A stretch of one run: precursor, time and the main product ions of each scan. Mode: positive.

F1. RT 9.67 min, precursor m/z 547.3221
strong (>30%): 529.4887 530.4290
medium (5-30%): 311.2991 313.2635 341.1053 375.3981 417.2418 433.1368 447.4775 459.3870 471.4009 473.3225 486.6603 487.3389 488.1289 489.3424 501.5793 503.3380 511.1447 512.4006 528.8015 538.6533
weak (<5%): 123.0176 153.1189 195.1352 289.2243 303.3158 309.0936 319.3437 343.2471 357.3797 373.3071 377.3975 415.3050 485.4340 511.7480

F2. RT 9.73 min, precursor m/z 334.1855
strong (>30%): 316.2385 317.1944
medium (5-30%): 99.1227 109.0829 111.0425 123.1174 125.1587 141.1042 149.1295 157.0962 167.1754 169.0481 171.1539 193.2015 204.1596 225.2711 256.3073 257.1707 258.8720 276.3135 299.0827 306.3353
weak (<5%): 135.1591 139.1512 147.1410 155.0765 187.0810 192.1677 208.1678 215.2086 243.2571 252.1495 269.2395 271.2840 288.2863 289.0019

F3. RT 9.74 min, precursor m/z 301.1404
strong (>30%): 283.1591 284.2569 301.1385
medium (5-30%): 123.1528 171.1594 173.1304 189.1407 197.1647 199.1075 213.1609 227.2000 229.2563 241.1915 243.1371 245.0740 255.3083 259.2369
weak (<5%): 113.1329 125.1634 127.1393 153.1474 159.1156 163.0046 181.1812 183.1124 191.1878 211.1639 222.9023 237.1815 266.2956 273.2795

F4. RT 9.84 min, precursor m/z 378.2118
strong (>30%): 97.1123 99.0413 115.0336 157.0890 248.1938 360.2844 361.1750
medium (5-30%): 83.1163 85.1165 117.1449 125.1298 127.1382 130.9947 141.1365 142.1663 153.1548 155.1398 169.1575 171.1418 193.1705 220.1187 231.1780 277.2506 285.2906 290.3466 295.2055 318.1536 320.2951 321.1657 322.2728 325.3818 334.1671 342.3495 343.3417 350.6580 359.3959

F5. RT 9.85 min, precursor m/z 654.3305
strong (>30%): 542.1608 598.2238
medium (5-30%): 329.0970 330.1004 409.0632 410.0668 541.1578 597.2192 637.3055
weak (<5%): 99.0262 486.1006

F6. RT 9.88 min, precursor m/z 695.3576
strong (>30%): 451.1741 507.3889 565.4604 607.4989 635.4806 637.4449 676.8904 677.5671
medium (5-30%): 321.2102 333.3273 335.2951 349.2795 351.2102 363.1935 365.2839 393.2080 405.1784 407.2599 435.3051 437.2969 449.3814 463.4455 465.2685 467.3680 491.3453 493.4206 521.4749 535.3810 537.3759 563.4937 606.2651 619.5519 634.4419 651.3782 659.5934 678.5563

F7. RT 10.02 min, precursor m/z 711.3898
strong (>30%): 369.1826
medium (5-30%): 447.1693 621.3126 653.3360 711.3977
weak (<5%): 123.0419

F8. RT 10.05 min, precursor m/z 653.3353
strong (>30%): 369.1826 447.1699 541.1575 597.2189
medium (5-30%): 181.0263 329.0971 353.1880 354.1914 391.1073 409.0638 596.2981 621.3085
weak (<5%): 117.0097 123.0420 137.0576 147.1168 195.0993 237.1105 245.0957 311.1428 353.0023 355.1950 367.2023 383.1945

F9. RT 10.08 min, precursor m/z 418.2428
strong (>30%): 401.3835
medium (5-30%): 99.0850 123.1539 193.2137 275.2235 289.1823 293.0740 299.1194 319.2775 331.3707 359.2070 361.3401 363.1854 373.3683 377.4201 383.2467 400.4045 402.2317
weak (<5%): 137.1595 163.0842 177.1760 191.2043 213.0581 227.1458 249.1321 261.2867 265.2566 279.3254 291.2793 317.1744 337.3124 342.3129 345.3118 375.3298 384.2956 391.2813

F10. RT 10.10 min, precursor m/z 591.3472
strong (>30%): 531.2441 573.4370 574.4307
medium (5-30%): 255.1894 273.1270 361.3412 363.3264 401.3208 403.2376 417.2181 419.2540 433.3223 445.1486 459.1417 461.2672 475.2977 477.3582 491.3870 497.3020 503.1574 515.4162 517.2946 529.6581 533.4107 545.5704 547.4030 555.3494 556.3504 559.4218 572.7134 582.2576 583.0983
weak (<5%): 289.1891 309.2311 347.2595 493.2314

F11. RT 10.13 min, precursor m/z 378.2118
strong (>30%): 97.1303 99.0673 101.0853 111.0850 115.0276 123.0432 157.0320 360.2870 361.2383
medium (5-30%): 85.0578 113.0938 125.0729 131.0645 137.1206 141.1637 142.1034 155.0557 171.1935 191.1764 195.1703 231.1924 248.0520 285.1949 290.2374 295.2061 303.1494 311.1663 315.2279 318.2007 319.1664 320.3218 343.2371
weak (<5%): 139.1406 159.0769 263.2094 363.3839

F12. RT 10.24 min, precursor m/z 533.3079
strong (>30%): 473.2813 515.4742 516.4045 524.9651
medium (5-30%): 123.1099 213.1259 289.2734 295.3327 345.3412 389.3430 401.3539 403.3564 405.2299 417.3603 419.3178 435.3201 445.2249 456.8064 471.4866 474.4209 475.4042 477.4589 487.4626 489.0074 497.4389 498.4448 522.0146
weak (<5%): 251.2020 333.2734 343.2222 413.3513 428.8233 431.4444 433.3701 461.3517 527.4534

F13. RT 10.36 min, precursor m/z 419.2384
strong (>30%): 97.0649 109.1011 113.0602 121.1002 123.0808 123.1171 137.0955 163.1108 171.1268 172.8054 207.1058 211.0138 260.2792 305.1330 307.1106 321.0072 373.2804 393.6646 401.3063
medium (5-30%): 91.9651 293.7284 300.0563

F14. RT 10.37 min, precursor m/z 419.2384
strong (>30%): 401.3395
medium (5-30%): 123.0732 275.2704 305.2565 307.2534 345.1626 359.0841 361.3343 363.2914 375.3122 377.2069 383.3364 384.2130 400.3186 402.2249
weak (<5%): 127.1185 137.1349 153.1604 177.1574 179.0413 205.2157 265.1859 289.1873 331.2570 335.1876 337.1720 355.3273 357.2731 360.7260 391.3920

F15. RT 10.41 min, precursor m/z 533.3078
strong (>30%): 515.4380 516.3479 525.0468
medium (5-30%): 271.2263 343.2349 345.2487 403.2454 419.3597 433.3328 445.3952 457.3475 459.2647 471.5704 473.3091 475.3895 487.5128 488.8679 489.4736 497.4242 498.3938 503.2476 514.4653 522.5147
weak (<5%): 209.1775 237.1272 269.2082 300.9642 329.2532 359.3489 363.2575 413.3739 417.2871 431.3216 439.4034 469.5314 491.3329

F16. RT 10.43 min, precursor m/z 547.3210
strong (>30%): 529.4967 530.3837
medium (5-30%): 209.2368 237.2357 311.3479 359.3012 401.2090 416.4746 417.3300 433.3886 459.3043 470.4352 471.3514 473.3419 485.4523 487.2645 489.4737 503.4601 511.3530 512.4413 528.8190 538.4558
weak (<5%): 123.1589 151.1429 271.3235 321.2623 329.2325 343.3450 347.1702 357.2630 403.3025 415.1820 427.1892 445.5055 501.3946 515.2585

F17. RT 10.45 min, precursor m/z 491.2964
strong (>30%): 362.2223 432.2142 473.3688 474.4186 475.4077
medium (5-30%): 109.1387 111.0377 113.1094 115.0745 123.0610 131.0491 151.1323 153.1508 157.1092 165.1779 171.1241 248.0679 287.1791 305.1689 392.3601 403.4730 404.3663 417.3428 425.4806 430.4368 433.5082 434.3600 441.3286 447.3418 456.6627 457.3848 477.2541
weak (<5%): 125.0227 137.1745 304.2919 429.3956

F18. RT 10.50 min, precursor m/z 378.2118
strong (>30%): 99.0994 101.1253 113.0252 115.0629 248.2762 318.3040 360.0889 361.2412
medium (5-30%): 109.0930 111.1354 125.1453 131.1387 136.9961 141.1380 142.1254 143.1447 155.1786 157.1386 159.1697 169.1096 177.1130 203.1973 227.1933 231.2548 261.2666 276.0819 311.2665 320.2580 325.3071 327.3455 334.2767 336.3391 342.2994 343.2159
weak (<5%): 166.2149 247.2100

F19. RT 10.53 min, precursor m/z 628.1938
strong (>30%): 223.0329 371.0818 445.1705 497.2851 498.3627 593.4177 609.5142 610.5991 611.4915
medium (5-30%): 295.2668 297.2343 309.2750 323.1336 325.2058 339.1854 341.3450 379.1765 381.3456 383.2868 384.2910 395.3766 397.3033 411.2908 415.2931 425.3162 495.3477 539.2802 551.3333 553.3533 565.4136 567.6096 568.4661 569.4409 570.5015 592.5374 619.1400

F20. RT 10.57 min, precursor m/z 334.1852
strong (>30%): 316.1302 317.2925
medium (5-30%): 101.1042 111.0735 115.1471 123.0971 137.1352 139.1306 141.1819 149.1727 153.1743 157.1657 159.1272 167.0546 169.1550 171.0886 187.1793 195.2512 204.2265 215.0437 219.1208 243.1399 257.1773 274.2559 288.2482 299.2636
weak (<5%): 117.1530 177.0707 235.0715 244.0282 251.1613 259.2940 276.2971 283.1890

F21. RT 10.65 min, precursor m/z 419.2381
strong (>30%): 97.0648 113.0595 123.0804 123.1158 137.0954 141.1880 151.1463 169.0841 177.1681 307.1048 401.1908 401.3026 413.4503
medium (5-30%): 226.8486 238.9979 363.1364

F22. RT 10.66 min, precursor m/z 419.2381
strong (>30%): 363.2676 401.3264 402.3085
medium (5-30%): 123.0431 149.1467 177.1096 249.2448 275.0038 289.3273 293.2463 305.2288 331.3515 342.4104 345.3689 357.2541 359.2560 361.2971 373.2621 375.2966 383.3376 384.3026 400.3735
weak (<5%): 99.1325 125.1360 127.1596 151.1440 153.1839 163.1896 191.1691 195.1646 207.2256 233.1019 279.3067 291.3145 343.3538 377.1961

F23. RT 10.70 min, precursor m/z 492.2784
strong (>30%): 362.2262 473.5296 474.4117 475.4000
medium (5-30%): 111.1417 113.1457 123.0800 125.0312 127.1366 137.0876 141.1351 157.1089 169.0064 171.1277 181.2131 183.1574 247.1478 248.1413 338.3302 378.3080 403.3151 404.3170 415.0605 418.2982 425.3674 431.4955 432.4167 433.3442 434.3877 439.1473 446.3730 447.4125 455.1601 456.4366 457.3200 483.3159

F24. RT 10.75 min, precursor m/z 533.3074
strong (>30%): 473.3107 515.3972 524.9218
medium (5-30%): 211.2233 255.1459 271.2383 287.1411 289.1438 313.3177 329.2483 343.2253 345.2603 347.2729 361.3512 375.3163 401.3791 403.3514 411.6926 417.1897 419.1876 421.2979 433.1678 439.1598 445.2946 457.2617 458.3847 459.3695 471.3654 474.3477 475.3049 477.3670 487.4417 497.3442 498.3546 514.7665 516.2962

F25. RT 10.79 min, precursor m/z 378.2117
strong (>30%): 98.9778 101.1248 111.1018 113.0744 115.1421 123.0924 157.0780 248.2259 360.3009 361.2762
medium (5-30%): 95.1170 96.1212 109.1350 121.1106 125.0645 137.0367 139.0816 142.0956 155.1957 161.1040 185.2028 191.1798 195.0877 231.1996 280.2899 287.2391 290.2751 304.2542 311.2141 318.1737 322.2387 332.3511 336.1945 343.2080 359.4026 369.8989

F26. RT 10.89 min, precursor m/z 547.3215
strong (>30%): 529.3918 530.3976
medium (5-30%): 237.2173 311.2170 341.1807 377.1883 401.2126 416.6555 417.3499 433.2199 459.2157 470.2630 471.3351 473.3365 485.3410 487.3344 488.4648 489.3174 501.5374 503.1398 511.5056 512.3762 515.3555 528.6147
weak (<5%): 135.1114 293.3049 345.2774 355.2158 357.1164 391.3783 403.2657 415.2684 453.1954 475.3008 535.6936 536.3685

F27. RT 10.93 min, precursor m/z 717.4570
strong (>30%): 700.4741
medium (5-30%): 191.1295 532.2784 644.4069 699.5447
weak (<5%): 588.1990

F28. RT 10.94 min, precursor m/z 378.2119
strong (>30%): 97.1121 99.1252 115.1168 360.2556 361.1768
medium (5-30%): 93.0759 95.1196 101.1227 111.0419 113.1227 123.1480 137.0285 141.0721 142.1476 155.1887 157.0667 159.1248 165.2005 169.0499 191.1760 197.1082 219.2309 248.2354 262.2168 273.1401 287.1565 289.2750 290.3367 315.1189 318.2015 319.2731 332.2484 334.1909 342.1635 343.2313 359.4431

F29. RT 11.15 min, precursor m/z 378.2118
strong (>30%): 97.1056 99.0499 101.0792 113.0666 115.1058 123.1199 157.0343 248.1328 359.3568 360.1675 361.1710
medium (5-30%): 85.1178 95.1210 111.1197 120.9825 124.9964 126.9585 137.1357 139.1753 142.1792 153.1309 155.1085 177.1932 181.1714 190.1765 191.2381 196.1720 215.2147 287.2338 311.2506 315.2952 318.0360 320.3021 332.2479 334.4154 343.2125

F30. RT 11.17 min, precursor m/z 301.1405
strong (>30%): 283.1074
medium (5-30%): 123.0395 149.1550 155.1570 164.9857 187.0489 191.1552 197.1255 213.1656 215.0661 227.1856 241.2423 243.1889 245.2500 255.0481 259.1997 265.2320 273.1551 284.1874
weak (<5%): 97.1266 125.1327 169.1455 173.2063 181.1457 183.0236 189.1226 195.1744 201.1378 209.2010 210.9526 217.2092 223.0117 244.0899 256.1753 257.1552

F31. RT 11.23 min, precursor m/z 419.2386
strong (>30%): 109.1008 123.0805 129.9076 167.8051 179.1069 303.9142 344.0988 391.2938 401.2003 401.3086

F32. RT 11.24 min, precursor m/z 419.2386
strong (>30%): 401.3469 402.3103
medium (5-30%): 99.1067 123.0992 127.1607 175.2185 251.2417 271.1874 277.2530 301.3295 305.3389 317.2749 319.1892 331.3203 341.4080 345.2410 357.4422 359.1408 361.3459 363.1964 373.4275 375.2894 377.2671 383.2642 384.2764 391.2873 400.6942
weak (<5%): 139.0083 150.9998 189.1591 195.0467 247.2559 249.1569 255.2407 275.2783 289.3391

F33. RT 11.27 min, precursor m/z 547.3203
strong (>30%): 417.3289 487.1745 529.3656 530.4224
medium (5-30%): 263.0702 269.2071 291.2115 303.1747 311.2318 313.3170 333.2370 341.2859 343.1428 359.1678 361.0996 401.3822 405.3200 431.3498 433.3048 447.3883 459.2522 465.1057 471.3336 473.4073 485.4393 489.3679 501.4568 503.3571 511.2267 512.2909 528.4111
weak (<5%): 347.2148 375.3012 389.1697 443.3864 483.7350

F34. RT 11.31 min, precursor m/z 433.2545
strong (>30%): 415.3263 416.2587
medium (5-30%): 123.1638 289.2775 293.2427 303.3052 311.3764 313.2960 319.2998 333.2973 345.2791 359.2827 373.2054 375.3569 387.3098 389.3376 397.3412 398.2861 414.7048
weak (<5%): 113.1403 141.1885 171.0852 191.1236 219.2063 263.2492 291.2141 302.3195 312.3735 321.1049 331.2569 335.1671 356.3372 374.6809 377.1569 391.2548 405.4281

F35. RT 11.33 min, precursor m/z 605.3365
strong (>30%): 475.3284 545.2936 587.5222
medium (5-30%): 245.0668 251.1625 265.3192 285.1423 289.1957 303.1344 339.1110 343.2337 361.1161 405.4720 417.3248 419.3316 459.3653 461.3659 473.3613 491.4224 505.4641 511.3440 517.3765 529.3683 530.8058 531.4633 542.3779 543.4375 547.3943 549.4139 559.5884 561.2511 568.6818 569.4424 570.4355 586.6265 588.5298

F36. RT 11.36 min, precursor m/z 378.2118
strong (>30%): 99.1075 101.1276 111.1052 113.1278 115.1374 123.1240 157.1318 248.1746 318.0748 360.2693 361.2320
medium (5-30%): 95.0997 95.9678 121.1420 137.1466 139.1588 141.0812 155.1049 159.1252 165.1756 173.0822 181.0614 191.1517 195.1501 231.1375 262.1530 279.9802 287.0587 295.2083 301.1724 311.3850 316.2082 319.2319 331.2911 332.2301 343.2145

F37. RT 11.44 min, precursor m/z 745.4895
strong (>30%): 184.0734 219.1744
weak (<5%): 163.1121 181.0842 195.0993

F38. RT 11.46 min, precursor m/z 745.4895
strong (>30%): 219.1575
medium (5-30%): 184.0111 615.2780 672.4740 685.4771 727.6370 728.5015
weak (<5%): 203.1300 689.4658

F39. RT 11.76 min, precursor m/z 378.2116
strong (>30%): 97.0696 99.0995 101.0456 113.0937 157.1887 248.2564 360.2599 361.2213
medium (5-30%): 95.1234 109.1233 111.1465 121.0778 125.1495 137.1729 139.0565 141.1000 143.1209 153.1613 159.1564 179.1243 185.1282 195.1902 205.2549 220.0792 231.0469 289.3234 290.2896 294.3601 301.1283 318.2643 320.2333 334.3464 342.2769 343.2322 350.2496 359.3583

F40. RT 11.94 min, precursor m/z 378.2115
strong (>30%): 99.1308 115.1386 123.1094 141.1414 157.0225 248.1171 360.2910 361.1854
medium (5-30%): 111.1363 117.0665 137.1516 139.1682 140.1212 142.0995 151.1101 155.1470 159.1981 165.1809 171.1696 177.1836 210.2462 219.2413 231.0059 250.0840 289.2916 290.2756 295.2849 304.2830 315.2940 318.3433 320.2674 334.2826 342.3286 343.2947 350.3162 359.3748

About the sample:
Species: Homo sapiens
Instrument: LTQ Orbitrap Velos
Study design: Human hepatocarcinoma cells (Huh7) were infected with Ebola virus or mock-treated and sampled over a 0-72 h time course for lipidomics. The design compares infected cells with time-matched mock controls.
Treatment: mock infection (no virus)
Time: 72 h
Method: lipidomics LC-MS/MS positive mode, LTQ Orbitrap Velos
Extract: chloroform/methanol lipid phase (MPLEx)
Material: hepatocarcinoma cell line cells
Project: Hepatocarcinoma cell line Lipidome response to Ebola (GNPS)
